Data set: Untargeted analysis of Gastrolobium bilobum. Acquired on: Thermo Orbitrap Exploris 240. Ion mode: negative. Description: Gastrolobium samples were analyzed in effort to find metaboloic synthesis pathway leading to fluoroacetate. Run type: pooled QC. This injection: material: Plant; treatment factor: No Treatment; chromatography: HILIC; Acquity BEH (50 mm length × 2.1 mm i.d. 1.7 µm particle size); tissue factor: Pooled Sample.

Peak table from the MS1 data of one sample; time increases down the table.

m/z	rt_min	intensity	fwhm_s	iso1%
371.171	0.26	2.1e5	1	-
270.020	0.26	2.0e5	1	-
361.114	0.26	2.0e5	1	-
223.074	0.26	1.8e5	1	-
339.145	0.26	1.6e5	1	-
357.192	0.26	1.5e5	1	-
195.066	0.26	1.5e5	1	-
459.187	0.26	1.4e5	1	-
305.216	0.26	1.3e5	1	-
328.026	0.26	1.2e5	1	-
271.059	0.26	1.1e5	1	-
305.997	0.26	8.0e4	1	-
309.056	0.26	7.1e4	1	-
267.124	0.26	6.9e4	1	-
325.129	0.27	4.7e5	1	-
358.078	0.27	4.1e5	1	-
179.035	0.27	3.5e5	1	-
272.075	0.27	2.8e5	1	-
125.097	0.27	2.7e5	1	-
277.184	0.27	2.5e5	1	-
318.905	0.27	2.4e5	1	-
143.108	0.27	2.2e5	1	-
165.019	0.27	2.2e5	1	-
291.200	0.27	2.1e5	1	-
276.994	0.27	2.0e5	1	-
316.908	0.27	2.0e5	1	-
407.156	0.27	2.0e5	1	-
241.145	0.27	1.8e5	1	-
307.159	0.27	1.7e5	1	-
213.113	0.27	1.7e5	1	-
304.013	0.27	1.6e5	1	-
200.129	0.27	1.6e5	1	-
374.145	0.27	1.3e5	1	-
273.134	0.27	1.2e5	1	-
283.155	0.27	1.1e5	1	-
315.218	0.27	9.0e4	0	-
259.119	0.27	8.4e4	1	-
299.114	0.27	7.4e4	1	-
443.233	0.27	5.9e5	1	-
438.177	0.27	4.1e5	1	-
